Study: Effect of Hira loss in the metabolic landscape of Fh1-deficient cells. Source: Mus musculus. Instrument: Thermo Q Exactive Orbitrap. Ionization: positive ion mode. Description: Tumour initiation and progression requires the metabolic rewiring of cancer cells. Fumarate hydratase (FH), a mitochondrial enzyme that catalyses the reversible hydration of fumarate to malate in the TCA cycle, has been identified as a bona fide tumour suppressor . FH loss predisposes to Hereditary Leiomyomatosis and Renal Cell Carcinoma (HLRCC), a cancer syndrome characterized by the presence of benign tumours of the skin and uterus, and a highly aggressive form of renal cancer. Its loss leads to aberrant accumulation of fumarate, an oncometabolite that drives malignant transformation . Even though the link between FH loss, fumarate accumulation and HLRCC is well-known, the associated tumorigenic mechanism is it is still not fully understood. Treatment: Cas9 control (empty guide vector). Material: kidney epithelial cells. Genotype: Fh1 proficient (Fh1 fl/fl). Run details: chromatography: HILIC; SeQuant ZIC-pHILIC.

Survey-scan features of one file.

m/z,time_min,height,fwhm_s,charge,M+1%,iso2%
173.092,12.26,3.0e5,8,-,-,-
206.152,12.28,2.6e6,12,2,25,-
205.154,12.28,1.5e6,15,-,-,-
72.081,12.28,2.8e5,17,-,-,-
484.276,12.30,6.6e5,9,1,34,22
391.284,12.30,4.1e5,74,-,-,-
273.037,12.30,4.1e5,13,-,-,-
294.133,12.30,2.5e5,12,-,-,-
500.022,12.30,2.2e5,12,-,-,-
291.129,12.32,5.7e5,8,-,-,-
665.038,12.34,2.4e5,10,-,-,-
288.144,12.36,4.4e5,301,-,-,-
262.143,12.36,2.3e5,29,-,-,-
205.037,12.36,2.2e5,6,-,-,-
589.043,12.38,5.1e5,10,-,-,-
567.061,12.38,4.6e5,8,-,-,-
396.167,12.38,2.6e5,50,-,-,-
228.123,12.39,5.0e5,183,-,-,-
160.076,12.39,3.3e5,20,-,-,-
186.016,12.45,1.2e6,10,-,-,-
74.097,12.47,1.5e6,12,-,-,-
175.144,12.47,6.4e5,12,-,-,-
164.128,12.47,3.4e5,10,-,-,-
138.066,12.47,2.3e5,8,-,-,-
88.039,12.47,2.2e5,7,-,-,-
177.051,12.49,1.2e6,8,-,-,-
134.045,12.49,8.8e5,8,-,-,-
184.082,12.51,3.3e5,10,-,-,-
348.028,12.51,2.5e5,10,-,-,-
120.081,12.51,2.4e5,10,-,-,-
159.040,12.51,2.2e5,7,-,-,-
427.094,12.55,2.4e6,9,1,16,-
394.189,12.59,2.6e5,54,-,-,-
234.133,12.59,2.2e5,16,-,-,-
261.037,12.63,8.1e5,8,-,-,-
278.063,12.63,6.3e5,8,-,-,-
559.158,12.63,5.0e5,37,-,-,-
127.039,12.63,4.6e5,8,-,-,-
207.005,12.63,2.7e5,7,-,-,-
261.159,12.63,2.5e5,5,-,-,-
212.109,12.65,1.4e6,67,-,-,-
163.133,12.65,1.2e6,105,-,-,-
212.078,12.65,7.9e5,24,-,-,-
525.029,12.65,5.8e5,21,-,-,-
212.117,12.65,5.4e5,14,-,-,-
243.026,12.65,5.3e5,8,-,-,-
212.075,12.65,5.1e5,43,-,-,-
225.015,12.65,5.1e5,8,-,-,-
196.080,12.65,4.0e5,253,-,-,-
184.064,12.65,3.6e5,8,-,-,-
283.018,12.65,3.4e5,8,-,-,-
370.233,12.65,2.8e5,91,-,-,-
88.076,12.67,2.4e6,20,-,-,-
102.128,12.67,1.3e6,61,-,-,-
86.071,12.67,3.5e5,9,-,-,-
169.097,12.67,3.2e5,16,-,-,-
144.085,12.67,2.6e5,7,-,-,-
280.121,12.67,2.4e5,20,-,-,-
127.086,12.68,3.1e5,28,-,-,-
336.147,12.68,2.5e5,16,-,-,-
442.146,12.70,9.6e5,8,1,19,-
192.123,12.70,5.2e5,13,-,-,-
570.998,12.70,4.5e5,21,1,39,-
380.173,12.70,3.8e5,52,-,-,-
195.122,12.70,3.4e5,20,-,-,-
529.986,12.72,5.5e5,29,-,-,-
719.089,12.72,5.0e5,22,-,-,-
300.645,12.72,2.9e5,21,-,-,-
286.201,12.74,3.0e5,7,-,-,-
212.059,12.74,2.9e5,19,-,-,-
212.069,12.74,2.8e5,10,-,-,-
388.227,12.74,2.3e5,7,-,-,-
213.094,12.76,1.8e6,37,-,-,-
372.544,12.76,3.6e5,9,-,-,-
331.201,12.76,2.7e5,17,-,-,-
212.087,12.78,2.7e6,77,-,-,-
212.081,12.78,1.4e6,58,-,-,-
212.111,12.78,9.9e5,16,-,-,-
195.088,12.78,7.9e5,155,-,-,-
744.081,12.78,4.6e5,10,-,-,-
221.138,12.78,2.6e5,16,-,-,-
185.070,12.78,2.3e5,15,-,-,-
230.140,12.78,2.2e5,57,-,-,-
305.097,12.80,9.5e5,8,-,-,-
98.983,12.80,5.8e5,29,-,-,-
172.060,12.80,2.6e5,6,-,-,-
384.221,12.82,5.5e5,97,-,-,-
212.120,12.82,3.4e5,10,-,-,-
336.180,12.82,3.3e5,51,-,-,-
212.078,12.84,8.0e5,22,-,-,-
285.181,12.84,2.4e5,15,-,-,-
618.072,12.84,2.4e5,5,-,-,-
519.178,12.86,4.2e5,55,-,-,-
438.841,12.86,2.3e5,14,-,-,-
86.096,12.86,2.2e5,12,-,-,-
79.021,12.88,2.6e6,13,-,-,-
353.206,12.88,4.1e5,139,-,-,-
212.115,12.90,4.1e5,54,-,-,-
251.185,12.92,7.9e5,414,-,-,-
166.086,12.92,4.8e5,14,-,-,-
183.078,12.92,3.6e5,14,-,-,-
102.091,12.92,2.3e5,12,-,-,-
375.223,12.94,1.7e6,9,1,19,-
220.182,12.94,2.5e5,6,-,-,-
235.154,12.96,2.8e5,6,-,-,-
779.515,12.98,2.2e5,5,-,-,-
404.025,13.00,5.9e5,20,-,-,-
291.082,13.00,4.0e5,8,-,-,-
199.108,13.00,2.4e5,9,-,-,-
714.641,13.02,4.4e5,12,-,-,-
185.092,13.02,4.3e5,199,-,-,-
212.131,13.02,2.6e5,30,-,-,-
155.081,13.02,2.6e5,20,-,-,-
684.201,13.02,2.2e5,6,-,-,-
444.031,13.03,3.0e5,9,-,-,-
79.021,13.05,2.4e6,9,-,-,-
137.065,13.05,6.5e5,8,-,-,-
365.206,13.05,5.9e5,203,-,-,-
613.158,13.07,1.0e6,10,1,28,-
138.068,13.09,7.4e5,6,-,-,-
98.984,13.09,5.8e5,13,-,-,-
277.102,13.09,5.6e5,9,-,-,-
246.133,13.09,3.0e5,55,-,-,-
212.071,13.09,2.5e5,27,-,-,-
212.176,13.09,2.2e5,17,-,-,-
307.083,13.11,4.8e5,10,-,-,-
214.646,13.13,7.6e5,9,-,-,-
714.976,13.13,5.6e5,5,-,-,-
746.097,13.15,8.6e5,9,1,28,-
659.822,13.15,4.9e5,8,-,-,-
161.092,13.15,3.3e5,135,-,-,-
291.640,13.15,2.7e5,15,-,-,-
355.018,13.15,2.4e5,6,-,-,-
88.076,13.17,2.0e6,37,-,-,-
136.062,13.17,1.1e6,182,-,-,-
364.202,13.17,6.7e5,12,2,41,-
138.068,13.17,6.3e5,6,-,-,-
779.517,13.17,5.3e5,6,-,-,-
231.124,13.17,2.9e5,22,-,-,-
136.087,13.17,2.6e5,17,-,-,-
369.249,13.19,2.3e6,12,1,22,-
185.128,13.19,1.5e6,13,2,22,-
101.060,13.19,2.6e5,24,-,-,-
348.158,13.19,2.4e5,13,-,-,-
212.057,13.19,2.3e5,3,-,-,-
245.076,13.21,5.5e5,8,-,-,-
474.174,13.21,3.1e5,6,-,-,-
779.880,13.21,2.3e5,3,-,-,-
249.072,13.25,6.7e5,8,-,-,-
659.899,13.27,2.6e5,9,-,-,-
388.196,13.33,2.5e5,14,-,-,-
151.032,13.33,2.3e5,9,-,-,-
212.014,13.33,2.3e5,27,-,-,-
779.608,13.36,4.6e5,13,-,-,-
744.951,13.38,2.4e5,8,-,-,-
714.807,13.40,1.0e6,6,-,-,-
714.391,13.40,3.8e5,14,-,-,-
372.065,13.40,2.9e5,27,-,-,-
744.768,13.40,2.6e5,13,-,-,-
714.641,13.42,1.0e6,15,-,-,-
779.516,13.42,4.9e5,29,-,-,-
779.881,13.46,2.3e5,12,-,-,-
502.002,13.48,1.8e6,22,-,-,-
213.094,13.48,1.5e6,7,-,-,-
714.475,13.48,5.1e5,6,-,-,-
212.115,13.48,4.2e5,42,-,-,-
444.031,13.48,3.1e5,21,-,-,-
212.071,13.48,2.6e5,29,-,-,-
714.724,13.50,9.4e5,18,-,-,-
297.159,13.50,4.2e5,171,-,-,-
659.668,13.50,3.1e5,6,-,-,-
202.647,13.50,3.0e5,11,-,-,-
255.097,13.54,1.7e6,15,1,13,-
243.157,13.54,1.1e6,13,2,35,-
484.975,13.54,1.0e6,20,-,-,-
714.558,13.54,8.7e5,12,3,76,-
779.606,13.54,4.9e5,13,-,-,-
506.958,13.54,3.5e5,23,-,-,-
715.058,13.54,3.4e5,16,-,-,-
212.128,13.54,2.9e5,16,-,-,-
618.323,13.56,1.1e6,25,-,-,-
779.424,13.56,5.6e5,7,-,-,-
779.334,13.56,4.2e5,9,-,-,-
226.107,13.58,3.1e5,72,-,-,-
503.005,13.58,2.6e5,15,-,-,-
224.185,13.58,2.4e5,29,-,-,-
396.168,13.58,2.4e5,12,-,-,-
199.132,13.58,2.2e5,12,-,-,-
123.055,13.60,1.6e6,151,-,-,-
332.185,13.60,3.1e5,188,-,-,-
618.573,13.62,4.2e5,8,-,-,-
823.925,13.62,2.8e5,9,-,-,-
88.076,13.64,1.9e6,12,-,-,-
708.651,13.64,3.4e5,12,-,-,-
714.808,13.66,9.6e5,15,-,-,-
98.983,13.66,4.2e5,6,-,-,-
823.426,13.66,3.6e5,21,3,133,-
394.188,13.66,2.5e5,27,-,-,-
705.938,13.68,1.1e6,21,-,-,-
277.199,13.70,2.5e5,18,-,-,-
